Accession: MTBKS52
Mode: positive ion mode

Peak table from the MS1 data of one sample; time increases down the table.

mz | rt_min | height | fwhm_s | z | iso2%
511.505 | 15.38 | 5.0e1 | 3 | - | -
165.998 | 15.38 | 4.8e1 | 4 | - | -
470.472 | 15.38 | 4.7e1 | 11 | - | -
645.632 | 15.38 | 3.7e1 | 4 | - | -
699.669 | 15.38 | 2.6e1 | 5 | - | -
608.624 | 15.39 | 1.1e2 | 3 | - | -
623.622 | 15.39 | 5.7e1 | 4 | - | -
587.554 | 15.39 | 3.3e1 | 6 | - | -
594.607 | 15.40 | 1.2e2 | 6 | - | -
588.557 | 15.40 | 9.8e1 | 19 | - | -
582.596 | 15.40 | 8.9e1 | 15 | - | -
100.015 | 15.40 | 5.3e1 | 5 | - | -
556.565 | 15.40 | 4.5e1 | 5 | - | -
643.610 | 15.40 | 3.0e1 | 4 | - | -
141.988 | 15.41 | 1.3e2 | 5 | - | -
334.311 | 15.41 | 1.2e2 | 4 | - | -
526.533 | 15.41 | 1.2e2 | 4 | - | -
568.586 | 15.41 | 9.4e1 | 7 | - | -
672.635 | 15.41 | 4.8e1 | 6 | - | -
706.722 | 15.41 | 3.9e1 | 10 | - | -
468.457 | 15.41 | 3.7e1 | 5 | - | -
476.416 | 15.41 | 1.8e1 | 2 | - | -
746.727 | 15.41 | 1.5e1 | 6 | - | -
522.511 | 15.42 | 1.2e2 | 11 | - | -
182.970 | 15.42 | 1.1e2 | 4 | - | -
560.531 | 15.42 | 9.1e1 | 4 | - | -
630.605 | 15.42 | 6.6e1 | 4 | - | -
186.984 | 15.42 | 6.2e1 | 4 | - | -
605.583 | 15.42 | 5.8e1 | 5 | - | -
146.983 | 15.42 | 4.3e1 | 5 | - | -
471.338 | 15.42 | 3.1e1 | 5 | - | -
695.702 | 15.42 | 2.4e1 | 6 | - | -
532.481 | 15.42 | 7.0e1 | 6 | - | -
635.645 | 15.42 | 5.6e1 | 2 | - | -
115.969 | 15.42 | 5.3e1 | 8 | - | -
284.912 | 15.42 | 2.1e1 | 4 | - | -
669.597 | 15.42 | 1.9e1 | 6 | - | -
546.505 | 15.43 | 8.0e1 | 7 | - | -
565.556 | 15.43 | 6.9e1 | 5 | - | -
413.295 | 15.43 | 5.0e1 | 4 | - | -
615.564 | 15.43 | 3.8e1 | 5 | - | -
440.431 | 15.43 | 1.5e1 | 6 | - | -
580.581 | 15.44 | 1.3e2 | 5 | - | -
632.617 | 15.44 | 9.7e1 | 11 | - | -
687.668 | 15.44 | 2.8e1 | 3 | - | -
723.739 | 15.44 | 2.3e1 | 3 | - | -
638.665 | 15.45 | 6.0e1 | 2 | - | -
692.706 | 15.45 | 4.7e1 | 5 | - | -
703.707 | 15.45 | 2.6e1 | 5 | - | -
464.436 | 15.45 | 2.2e1 | 5 | - | -
588.552 | 15.46 | 1.1e2 | 4 | - | -
496.490 | 15.46 | 8.9e1 | 4 | - | -
650.666 | 15.46 | 8.0e1 | 4 | - | -
223.996 | 15.46 | 7.3e1 | 4 | - | -
110.021 | 15.46 | 3.4e1 | 6 | - | -
493.459 | 15.46 | 2.8e1 | 6 | - | -
529.544 | 15.46 | 2.1e1 | 5 | - | -
568.578 | 15.47 | 1.1e2 | 4 | - | -
581.593 | 15.47 | 6.2e1 | 6 | - | -
484.491 | 15.47 | 5.4e1 | 4 | - | -
146.988 | 15.47 | 4.4e1 | 11 | - | -
504.459 | 15.47 | 4.0e1 | 12 | - | -
679.703 | 15.47 | 3.9e1 | 5 | - | -
156.994 | 15.47 | 2.2e1 | 3 | - | -
183.963 | 15.47 | 2.2e1 | 4 | - | -
554.559 | 15.47 | 1.2e2 | 4 | - | -
620.625 | 15.47 | 1.1e2 | 6 | - | -
606.601 | 15.47 | 1.0e2 | 6 | - | -
112.517 | 15.47 | 8.1e1 | 7 | - | -
730.709 | 15.47 | 2.8e1 | 5 | - | -
582.590 | 15.48 | 1.1e2 | 5 | - | -
596.617 | 15.48 | 1.1e2 | 19 | - | -
182.972 | 15.48 | 1.0e2 | 4 | - | -
508.493 | 15.48 | 8.7e1 | 12 | - | -
512.528 | 15.49 | 8.3e1 | 4 | - | -
593.591 | 15.49 | 6.4e1 | 5 | - | -
631.607 | 15.49 | 4.9e1 | 5 | - | -
732.719 | 15.49 | 2.6e1 | 7 | - | -
526.542 | 15.50 | 1.1e2 | 5 | - | -
560.522 | 15.50 | 1.0e2 | 6 | - | -
579.576 | 15.50 | 6.7e1 | 4 | - | -
656.629 | 15.50 | 5.7e1 | 4 | - | -
556.599 | 15.50 | 4.7e1 | 4 | - | -
542.520 | 15.50 | 4.4e1 | 6 | - | -
604.583 | 15.51 | 1.3e2 | 2 | - | -
648.655 | 15.51 | 9.8e1 | 5 | 1 | -
577.562 | 15.51 | 6.9e1 | 6 | - | -
643.603 | 15.51 | 4.3e1 | 3 | - | -
639.688 | 15.51 | 2.6e1 | 3 | - | -
140.998 | 15.52 | 1.1e2 | 27 | - | -
101.510 | 15.52 | 3.8e1 | 16 | - | -
114.015 | 15.52 | 3.1e1 | 6 | - | -
616.586 | 15.53 | 8.5e1 | 4 | - | -
563.542 | 15.53 | 8.0e1 | 9 | - | -
605.592 | 15.53 | 6.7e1 | 3 | - | -
575.553 | 15.53 | 6.5e1 | 5 | - | -
511.511 | 15.53 | 5.5e1 | 4 | - | -
670.638 | 15.53 | 5.4e1 | 4 | - | -
606.598 | 15.54 | 1.3e2 | 4 | - | -
551.539 | 15.54 | 8.9e1 | 12 | - | -
603.577 | 15.54 | 5.5e1 | 5 | - | -
609.628 | 15.55 | 7.1e1 | 5 | - | -
635.645 | 15.55 | 5.0e1 | 4 | - | -
524.523 | 15.56 | 1.3e2 | 10 | - | -
662.666 | 15.56 | 9.1e1 | 15 | - | -
496.495 | 15.56 | 8.6e1 | 4 | - | -
144.990 | 15.56 | 7.5e1 | 5 | - | -
223.997 | 15.56 | 6.8e1 | 6 | - | -
619.606 | 15.56 | 6.7e1 | 9 | - | -
555.580 | 15.56 | 5.7e1 | 4 | - | -
717.688 | 15.56 | 3.1e1 | 4 | - | -
512.521 | 15.57 | 9.8e1 | 3 | - | -
602.563 | 15.57 | 9.3e1 | 5 | - | -
569.595 | 15.57 | 5.5e1 | 9 | - | -
186.990 | 15.57 | 5.2e1 | 9 | - | -
647.634 | 15.57 | 4.4e1 | 3 | - | -
626.552 | 15.57 | 4.0e1 | 4 | - | -
601.562 | 15.57 | 3.8e1 | 3 | - | -
679.697 | 15.57 | 3.3e1 | 4 | - | -
495.471 | 15.57 | 2.6e1 | 5 | - | -
703.722 | 15.57 | 2.4e1 | 4 | - | -
532.492 | 15.58 | 6.9e1 | 5 | - | -
666.696 | 15.58 | 6.1e1 | 5 | - | -
692.715 | 15.58 | 5.7e1 | 3 | - | -
615.556 | 15.58 | 4.6e1 | 8 | - | -
714.713 | 15.58 | 2.9e1 | 5 | - | -
559.545 | 15.58 | 2.1e1 | 5 | - | -
443.313 | 15.58 | 1.3e1 | 5 | - | -
184.991 | 15.58 | 1.3e2 | 13 | - | -
512.530 | 15.58 | 8.0e1 | 5 | - | -
577.556 | 15.58 | 6.8e1 | 4 | - | -
142.997 | 15.58 | 3.8e1 | 7 | - | -
696.690 | 15.58 | 2.9e1 | 3 | - | -
113.018 | 15.59 | 7.9e1 | 6 | - | -
112.520 | 15.59 | 7.4e1 | 16 | - | -
537.520 | 15.59 | 6.7e1 | 9 | - | -
498.505 | 15.59 | 6.3e1 | 6 | - | -
634.643 | 15.60 | 1.3e2 | 11 | - | -
407.340 | 15.60 | 1.3e2 | 4 | - | -
560.527 | 15.60 | 1.1e2 | 9 | - | -
143.966 | 15.60 | 1.0e2 | 22 | - | -
630.616 | 15.60 | 9.7e1 | 4 | - | -
541.571 | 15.60 | 5.3e1 | 6 | - | -
728.708 | 15.60 | 3.2e1 | 5 | - | -
572.524 | 15.61 | 6.9e1 | 6 | - | -
678.696 | 15.61 | 6.1e1 | 3 | - | -
513.526 | 15.61 | 3.9e1 | 7 | - | -
522.506 | 15.62 | 1.1e2 | 2 | 1 | -
508.489 | 15.62 | 9.6e1 | 3 | - | -
525.528 | 15.62 | 6.3e1 | 11 | - | -
480.457 | 15.62 | 5.1e1 | 11 | - | -
734.757 | 15.62 | 2.4e1 | 7 | - | -
526.532 | 15.63 | 9.6e1 | 3 | - | -
670.637 | 15.63 | 5.2e1 | 5 | - | -
686.662 | 15.63 | 4.7e1 | 5 | - | -
100.012 | 15.63 | 4.6e1 | 13 | - | -
497.496 | 15.63 | 4.3e1 | 8 | - | -
490.448 | 15.63 | 2.6e1 | 9 | - | -
245.888 | 15.63 | 1.5e1 | 3 | - | -
141.987 | 15.64 | 6.9e1 | 15 | - | -
637.647 | 15.64 | 5.3e1 | 4 | - | -
102.082 | 15.64 | 1.9e1 | 4 | - | -
574.533 | 15.64 | 1.2e2 | 3 | - | -
640.619 | 15.64 | 6.5e1 | 5 | - | -
511.509 | 15.64 | 5.2e1 | 4 | - | -
581.588 | 15.65 | 8.8e1 | 10 | - | -
678.683 | 15.65 | 7.4e1 | 5 | - | -
748.736 | 15.65 | 2.3e1 | 6 | - | -
699.637 | 15.65 | 2.3e1 | 4 | - | -
628.598 | 15.66 | 7.1e1 | 5 | - | -
537.529 | 15.66 | 6.9e1 | 4 | - | -
595.587 | 15.66 | 6.5e1 | 5 | - | -
496.496 | 15.67 | 9.1e1 | 5 | - | -
638.650 | 15.67 | 9.0e1 | 4 | - | -
577.550 | 15.67 | 6.7e1 | 6 | - | -
603.574 | 15.67 | 5.8e1 | 3 | - | -
646.644 | 15.68 | 1.1e2 | 7 | - | -
583.604 | 15.68 | 4.8e1 | 3 | - | -
559.552 | 15.68 | 2.4e1 | 3 | - | -
579.572 | 15.69 | 9.2e1 | 6 | - | -
609.619 | 15.69 | 7.4e1 | 14 | - | -
509.493 | 15.69 | 3.8e1 | 4 | - | -
481.486 | 15.69 | 1.6e1 | 5 | - | -
658.625 | 15.69 | 7.5e1 | 6 | - | -
633.606 | 15.69 | 5.7e1 | 5 | - | -
716.704 | 15.69 | 5.1e1 | 4 | - | -
145.958 | 15.69 | 3.6e1 | 14 | - | -
520.498 | 15.70 | 8.7e1 | 13 | - | -
519.485 | 15.70 | 3.1e1 | 6 | - | -
676.676 | 15.71 | 8.9e1 | 4 | - | -
113.017 | 15.72 | 5.5e1 | 5 | - | -
636.643 | 15.73 | 1.2e2 | 10 | - | -
572.534 | 15.73 | 6.1e1 | 4 | - | -
113.019 | 15.73 | 5.8e1 | 16 | - | -
624.648 | 15.74 | 1.1e2 | 4 | - | -
551.544 | 15.74 | 8.4e1 | 6 | - | -
666.690 | 15.74 | 6.2e1 | 2 | - | -
558.517 | 15.74 | 5.9e1 | 3 | - | -
516.461 | 15.74 | 2.5e1 | 4 | - | -
443.341 | 15.74 | 2.1e1 | 4 | - | -
510.507 | 15.75 | 1.2e2 | 13 | - | -
662.654 | 15.75 | 9.8e1 | 11 | - | -
579.566 | 15.75 | 9.6e1 | 4 | - | -
526.547 | 15.75 | 1.1e2 | 9 | - | -
565.565 | 15.75 | 9.4e1 | 9 | - | -
186.985 | 15.75 | 4.8e1 | 7 | - | -
714.707 | 15.75 | 4.2e1 | 4 | - | -
115.971 | 15.75 | 2.5e1 | 4 | - | -
170.098 | 15.75 | 1.8e1 | 4 | - | -
522.511 | 15.76 | 1.3e2 | 13 | - | -
589.557 | 15.76 | 6.3e1 | 4 | - | -
492.459 | 15.76 | 4.2e1 | 6 | - | -
502.466 | 15.76 | 1.4e1 | 3 | - | -
642.611 | 15.77 | 8.0e1 | 2 | - | -
628.599 | 15.77 | 8.0e1 | 7 | - | -
651.662 | 15.77 | 6.4e1 | 3 | - | -
613.589 | 15.77 | 6.1e1 | 3 | - | -
617.437 | 15.77 | 1.4e1 | 6 | - | -
548.520 | 15.78 | 1.2e2 | 5 | - | -
512.524 | 15.78 | 9.5e1 | 16 | - | -
678.684 | 15.78 | 7.9e1 | 6 | - | -
482.478 | 15.78 | 6.3e1 | 6 | - | -
484.495 | 15.78 | 5.9e1 | 7 | - | -
697.612 | 15.78 | 2.6e1 | 4 | - | -
557.452 | 15.78 | 1.7e1 | 4 | - | -
103.954 | 15.78 | 1.5e1 | 5 | - | -
397.220 | 15.79 | 8.9e1 | 4 | - | -
663.675 | 15.79 | 6.4e1 | 4 | - | -
686.666 | 15.79 | 6.1e1 | 5 | - | -
656.613 | 15.79 | 6.0e1 | 4 | - | -
694.709 | 15.79 | 5.5e1 | 6 | - | -
112.517 | 15.79 | 4.7e1 | 5 | - | -
708.710 | 15.79 | 4.2e1 | 5 | - | -
695.738 | 15.79 | 3.0e1 | 4 | - | -
408.360 | 15.79 | 2.2e1 | 4 | - | -
476.419 | 15.79 | 1.6e1 | 4 | - | -
574.543 | 15.80 | 1.1e2 | 5 | - | -
680.704 | 15.80 | 6.4e1 | 7 | - | -
728.702 | 15.80 | 4.2e1 | 3 | - | -
142.993 | 15.80 | 3.5e1 | 3 | - | -
634.632 | 15.80 | 1.3e2 | 9 | - | -
560.526 | 15.80 | 9.9e1 | 7 | - | -
644.621 | 15.80 | 8.9e1 | 7 | - | -
496.496 | 15.80 | 8.5e1 | 9 | - | -
672.645 | 15.80 | 7.8e1 | 10 | - | -
643.595 | 15.80 | 4.8e1 | 6 | - | -
616.590 | 15.81 | 1.2e2 | 15 | - | -
565.552 | 15.81 | 8.9e1 | 6 | - | -
539.546 | 15.81 | 8.0e1 | 17 | - | -
688.691 | 15.81 | 7.7e1 | 4 | - | -
601.549 | 15.81 | 5.5e1 | 3 | - | -
559.508 | 15.81 | 2.9e1 | 3 | - | -
103.960 | 15.81 | 2.3e1 | 4 | - | -
115.968 | 15.81 | 2.3e1 | 4 | - | -
383.278 | 15.81 | 2.1e1 | 6 | - | -
509.492 | 15.82 | 5.4e1 | 8 | - | -
733.706 | 15.82 | 3.2e1 | 5 | - | -
669.592 | 15.82 | 2.5e1 | 3 | - | -
752.758 | 15.82 | 2.4e1 | 4 | - | -
464.417 | 15.82 | 2.2e1 | 5 | - | -
129.992 | 15.82 | 1.7e1 | 4 | - | -
535.508 | 15.83 | 4.8e1 | 9 | - | -
529.374 | 15.83 | 4.0e1 | 4 | - | -
636.651 | 15.84 | 1.3e2 | 12 | - | -
659.628 | 15.84 | 5.3e1 | 4 | - | -
597.611 | 15.84 | 5.1e1 | 8 | - | -
658.639 | 15.85 | 8.6e1 | 10 | - | -
623.628 | 15.85 | 7.3e1 | 4 | - | -
615.571 | 15.85 | 5.8e1 | 12 | - | -
430.914 | 15.85 | 2.1e1 | 7 | - | -
555.576 | 15.86 | 7.7e1 | 6 | - | -
686.657 | 15.86 | 6.8e1 | 2 | - | -
112.520 | 15.86 | 4.6e1 | 12 | - | -
146.984 | 15.86 | 3.9e1 | 9 | - | -
142.996 | 15.86 | 2.5e1 | 5 | - | -
548.527 | 15.86 | 1.2e2 | 9 | - | -
567.577 | 15.86 | 1.1e2 | 12 | - | -
647.646 | 15.86 | 6.2e1 | 4 | - | -
527.243 | 15.86 | 5.7e1 | 12 | - | -
675.673 | 15.86 | 5.0e1 | 6 | - | -
685.648 | 15.86 | 3.9e1 | 2 | - | -
744.742 | 15.86 | 3.4e1 | 4 | - | -
711.486 | 15.87 | 9.2e1 | 5 | - | -
508.495 | 15.87 | 8.9e1 | 13 | - | -
637.656 | 15.87 | 7.2e1 | 5 | - | -
165.997 | 15.87 | 1.8e1 | 3 | - | -
644.615 | 15.88 | 9.1e1 | 4 | - | -
482.479 | 15.88 | 6.7e1 | 4 | - | -
654.628 | 15.88 | 5.9e1 | 3 | - | -
656.621 | 15.89 | 6.3e1 | 8 | - | -
556.589 | 15.89 | 4.9e1 | 5 | - | -
530.476 | 15.89 | 4.2e1 | 9 | - | -
427.312 | 15.89 | 3.3e1 | 4 | - | -
585.499 | 15.89 | 1.9e1 | 5 | - | -
648.646 | 15.90 | 1.2e2 | 22 | - | -
593.592 | 15.90 | 1.1e2 | 12 | - | -
726.689 | 15.90 | 4.0e1 | 4 | - | -
540.546 | 15.91 | 1.3e2 | 6 | - | -
638.659 | 15.91 | 1.1e2 | 13 | - | -
579.568 | 15.91 | 9.9e1 | 8 | - | -
623.639 | 15.91 | 7.9e1 | 7 | - | -
617.588 | 15.91 | 7.0e1 | 5 | - | -
140.996 | 15.91 | 5.3e1 | 12 | - | -
507.490 | 15.91 | 2.9e1 | 6 | - | -
499.508 | 15.91 | 2.8e1 | 5 | - | -
483.472 | 15.91 | 2.4e1 | 6 | - | -
610.626 | 15.91 | 1.2e2 | 17 | - | -
553.559 | 15.91 | 9.9e1 | 23 | - | -
581.585 | 15.91 | 9.5e1 | 7 | - | -
591.571 | 15.91 | 9.3e1 | 12 | - | -
645.616 | 15.91 | 7.1e1 | 12 | - | -
637.647 | 15.91 | 6.5e1 | 4 | - | -
588.558 | 15.92 | 1.2e2 | 24 | - | -
664.669 | 15.92 | 1.2e2 | 6 | - | -
646.632 | 15.92 | 1.2e2 | 19 | - | -
660.641 | 15.92 | 1.0e2 | 11 | - | -
678.696 | 15.92 | 9.2e1 | 8 | - | -
184.991 | 15.92 | 8.7e1 | 13 | - | -
569.585 | 15.92 | 8.4e1 | 17 | - | -
609.622 | 15.92 | 8.1e1 | 6 | - | -
563.543 | 15.92 | 7.6e1 | 5 | - | -
383.312 | 15.92 | 6.6e1 | 5 | - | -
510.511 | 15.93 | 1.0e2 | 13 | - | -
574.537 | 15.93 | 1.0e2 | 17 | - | -
504.458 | 15.93 | 3.4e1 | 3 | - | -
450.363 | 15.93 | 2.0e1 | 6 | - | -
644.607 | 15.94 | 9.1e1 | 3 | - | -
641.556 | 15.94 | 2.6e1 | 4 | - | -
464.403 | 15.94 | 2.5e1 | 4 | - | -
565.565 | 15.95 | 9.5e1 | 7 | - | -
702.683 | 15.95 | 7.7e1 | 7 | - | -
141.985 | 15.95 | 5.2e1 | 7 | - | -
601.256 | 15.95 | 3.9e1 | 4 | - | -
522.508 | 15.96 | 1.2e2 | 13 | - | -
603.577 | 15.96 | 6.7e1 | 4 | - | -
555.568 | 15.97 | 6.5e1 | 15 | - | -
663.655 | 15.97 | 6.4e1 | 4 | - | -
675.660 | 15.97 | 6.3e1 | 6 | - | -
527.244 | 15.97 | 5.8e1 | 3 | - | -
528.541 | 15.97 | 5.1e1 | 3 | - | -
265.966 | 15.97 | 3.4e1 | 9 | - | -
100.014 | 15.97 | 2.4e1 | 9 | - | -
610.629 | 15.97 | 1.2e2 | 4 | - | -
520.490 | 15.97 | 8.0e1 | 11 | - | -
549.527 | 15.97 | 7.5e1 | 7 | - | -
506.488 | 15.97 | 5.8e1 | 5 | - | -
599.620 | 15.97 | 2.5e1 | 6 | - | -
516.470 | 15.97 | 2.2e1 | 3 | - | -
624.645 | 15.98 | 1.1e2 | 4 | - | -
560.526 | 15.98 | 1.0e2 | 8 | - | -
525.525 | 15.98 | 7.7e1 | 12 | - | -
684.657 | 15.98 | 5.9e1 | 4 | - | -
714.695 | 15.98 | 5.0e1 | 4 | - | -
186.985 | 15.98 | 3.4e1 | 4 | - | -
528.558 | 15.99 | 4.5e1 | 3 | - | -
740.726 | 15.99 | 2.2e1 | 7 | - | -
524.527 | 16.00 | 1.2e2 | 5 | - | -
551.539 | 16.00 | 6.7e1 | 3 | - | -
484.486 | 16.00 | 5.2e1 | 4 | - | -
721.752 | 16.00 | 2.9e1 | 3 | - | -
250.183 | 16.01 | 1.3e2 | 5 | - | -
607.611 | 16.01 | 1.0e2 | 12 | - | -
628.580 | 16.01 | 8.0e1 | 4 | - | -
706.715 | 16.01 | 6.5e1 | 10 | - | -
145.960 | 16.01 | 3.1e1 | 9 | - | -
546.512 | 16.02 | 6.8e1 | 4 | - | -
542.554 | 16.02 | 6.3e1 | 5 | - | -
685.665 | 16.02 | 3.6e1 | 5 | - | -
744.729 | 16.02 | 3.5e1 | 4 | - | -
536.517 | 16.02 | 1.3e2 | 6 | - | -
638.651 | 16.02 | 1.1e2 | 7 | - | -
332.303 | 16.02 | 9.3e1 | 4 | - | -
549.534 | 16.02 | 6.3e1 | 4 | - | -
570.581 | 16.02 | 6.2e1 | 4 | - | -
547.502 | 16.02 | 4.7e1 | 4 | - | -
544.499 | 16.02 | 4.3e1 | 3 | - | -
588.555 | 16.03 | 1.1e2 | 3 | - | -
673.641 | 16.03 | 5.6e1 | 6 | - | -
397.295 | 16.03 | 5.5e1 | 5 | - | -
666.702 | 16.04 | 8.0e1 | 4 | - | -
146.986 | 16.04 | 4.4e1 | 7 | - | -
519.450 | 16.04 | 2.8e1 | 6 | - | -
222.156 | 16.05 | 1.2e2 | 5 | - | -
630.595 | 16.05 | 9.7e1 | 5 | - | -
629.585 | 16.05 | 6.1e1 | 8 | - | -
691.704 | 16.05 | 5.2e1 | 4 | - | -
689.666 | 16.05 | 4.3e1 | 4 | - | -
704.697 | 16.06 | 6.1e1 | 4 | - | -
587.533 | 16.06 | 4.4e1 | 7 | - | -
760.794 | 16.06 | 2.5e1 | 3 | - | -
650.663 | 16.07 | 1.3e2 | 11 | - | -
581.582 | 16.07 | 1.1e2 | 10 | - | -
664.679 | 16.07 | 1.1e2 | 7 | - | -
692.713 | 16.07 | 8.3e1 | 7 | - | -
496.485 | 16.07 | 6.6e1 | 7 | - | -
561.526 | 16.07 | 5.9e1 | 4 | - | -
677.682 | 16.07 | 5.7e1 | 5 | - | -
506.474 | 16.07 | 5.7e1 | 8 | - | -
509.476 | 16.07 | 3.5e1 | 3 | - | -
486.514 | 16.07 | 3.3e1 | 4 | - | -
